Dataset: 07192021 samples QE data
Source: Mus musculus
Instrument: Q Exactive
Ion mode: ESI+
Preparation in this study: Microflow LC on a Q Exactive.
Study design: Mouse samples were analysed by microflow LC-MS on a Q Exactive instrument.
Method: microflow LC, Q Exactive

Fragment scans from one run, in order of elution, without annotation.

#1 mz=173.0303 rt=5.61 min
80.9931 1
97.0078 1
99.0034 9
104.0087 3
109.1013 1
122.0194 56
132.0037 45
145.0353 1
149.9788 1
150.0143 100
173.0302 3

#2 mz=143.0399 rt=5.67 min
56.9653 8
61.0077 3
70.0130 39
79.0181 100
88.0233 28
100.1121 1
114.1152 1
120.0237 4

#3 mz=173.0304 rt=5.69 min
80.9931 1
97.0079 2
99.0034 9
100.1123 1
104.0086 3
122.0194 59
132.0038 46
149.9411 1
150.0144 100
173.0300 3

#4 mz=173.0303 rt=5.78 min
78.9975 1
80.9930 1
97.0076 1
99.0034 9
100.1123 3
104.0089 3
122.0194 57
128.1436 1
132.0038 41
145.0354 1
150.0144 100
173.0301 3

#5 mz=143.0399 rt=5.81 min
56.9654 9
61.0078 3
70.0130 35
79.0182 100
88.0233 33
100.1122 3
102.0131 1
114.1153 3
120.0237 6

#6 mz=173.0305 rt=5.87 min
80.9930 1
97.0077 2
99.0034 9
100.1122 3
104.0087 3
122.0194 57
128.1433 2
132.0038 44
145.0357 1
149.9800 1
150.0144 100
173.0304 3

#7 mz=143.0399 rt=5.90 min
56.9653 9
61.0078 3
70.0130 37
79.0181 100
88.0233 28
100.1121 2
114.1153 2
120.0237 4

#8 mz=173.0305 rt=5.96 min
97.0076 1
99.0034 7
100.1122 5
104.0086 3
109.1013 1
122.0194 60
128.1434 3
132.0037 44
145.0353 2
149.9410 1
150.0144 100
173.0302 2

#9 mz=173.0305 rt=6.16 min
80.9931 1
97.0078 1
99.0034 9
100.1122 5
104.0087 3
109.1015 1
122.0194 55
128.1433 2
132.0038 43
145.0350 2
150.0144 100
173.0305 3

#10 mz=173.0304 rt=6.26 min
97.0079 1
99.0034 7
100.1121 5
104.0087 3
117.1106 1
122.0194 57
128.1434 4
131.1628 1
132.0038 41
145.0355 2
149.9408 1
150.0144 100
173.0301 2

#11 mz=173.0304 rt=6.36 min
97.0077 2
99.0034 9
100.1122 5
104.0089 3
122.0194 58
128.1434 2
132.0038 43
145.0350 2
149.9408 1
150.0144 100
173.0305 3

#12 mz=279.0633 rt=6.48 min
52.0295 5
91.0545 9
127.9877 7
149.0238 20
171.0046 11
213.9230 30
214.9235 53
231.9341 7
237.9392 18
254.1795 6
259.7570 6
279.0637 100

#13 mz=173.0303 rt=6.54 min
97.0078 1
99.0034 9
100.1122 4
104.0087 3
122.0193 56
128.1436 2
132.0037 42
145.0353 2
149.9411 1
150.0144 100
173.0301 3

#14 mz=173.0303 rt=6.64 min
80.9930 2
97.0078 2
99.0034 8
100.1122 4
104.0088 3
122.0194 58
128.1434 2
132.0038 45
145.0356 1
150.0145 100
173.0307 3

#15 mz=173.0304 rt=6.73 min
97.0077 2
99.0033 10
100.1122 5
104.0087 4
122.0194 61
128.1436 3
132.0038 43
145.0356 2
150.0144 100
173.0305 3

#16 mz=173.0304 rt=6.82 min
80.9929 1
97.0075 2
99.0033 9
100.1123 4
104.0085 3
122.0193 59
128.1435 3
132.0037 43
145.0354 2
150.0144 100
173.0301 3

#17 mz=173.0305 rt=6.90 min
80.9930 1
97.0077 2
99.0034 9
100.1122 4
104.0087 3
122.0194 59
128.1436 2
132.0038 45
145.0359 2
149.9410 1
150.0145 100
173.0300 3

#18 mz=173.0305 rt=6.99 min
80.9931 1
97.0079 2
99.0034 9
100.1122 4
104.0087 3
122.0194 60
128.1432 2
132.0038 41
145.0354 2
150.0144 100
173.0306 3

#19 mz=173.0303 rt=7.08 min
80.9930 2
97.0078 1
99.0035 7
100.1122 4
104.0086 3
122.0194 60
128.1435 3
132.0038 43
145.0353 1
150.0145 100
173.0304 4

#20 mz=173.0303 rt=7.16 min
97.0077 2
99.0034 9
100.1121 4
104.0088 3
122.0194 62
128.1434 2
132.0038 46
145.0357 2
150.0144 100
173.0306 4

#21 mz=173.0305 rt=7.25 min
80.9930 1
97.0077 2
99.0034 9
100.1122 3
104.0086 2
122.0194 61
128.1435 2
132.0038 46
145.0356 2
150.0144 100
173.0307 4

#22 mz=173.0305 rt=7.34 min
80.9930 1
97.0077 2
99.0034 9
100.1123 4
104.0086 2
122.0194 62
128.1435 2
132.0037 46
145.0360 2
150.0144 100
173.0301 4

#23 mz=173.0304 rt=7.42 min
80.9931 1
97.0078 1
99.0034 9
100.1122 4
104.0086 3
122.0194 63
128.1435 2
132.0037 47
145.0356 2
149.9406 1
150.0144 100
173.0306 4

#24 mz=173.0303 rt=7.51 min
80.9931 1
97.0078 2
99.0034 10
100.1122 4
104.0089 3
122.0194 60
128.1437 2
132.0038 44
145.0356 1
149.9804 1
150.0144 100
173.0305 4

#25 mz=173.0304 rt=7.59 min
80.9931 1
97.0078 2
99.0034 10
100.1122 5
104.0087 4
122.0194 65
128.1433 2
132.0038 46
145.0359 2
149.9802 1
150.0144 100
173.0305 3

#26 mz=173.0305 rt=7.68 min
80.9931 1
97.0077 1
99.0034 9
100.1123 3
104.0088 3
122.0194 60
128.1434 2
132.0038 46
145.0358 2
150.0144 100
173.0307 4

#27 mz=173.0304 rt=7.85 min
97.0079 1
99.0034 9
100.1123 4
104.0087 3
122.0194 56
128.1434 2
132.0038 47
145.0354 2
150.0144 100
173.0303 4

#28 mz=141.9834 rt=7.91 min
59.9308 10
60.0452 6
74.9633 5
81.0782 5
100.9567 18
101.0247 6
113.1073 23
118.9677 100
124.0752 7

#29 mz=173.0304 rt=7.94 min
80.9930 2
97.0080 2
99.0034 9
100.1121 4
104.0086 3
122.0194 59
128.1434 2
132.0037 44
145.0360 2
150.0144 100
173.0303 5

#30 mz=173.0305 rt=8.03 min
80.9930 1
97.0078 1
99.0034 8
100.1121 2
104.0088 3
122.0194 57
128.1436 1
132.0037 42
145.0355 2
150.0144 100
173.0302 4
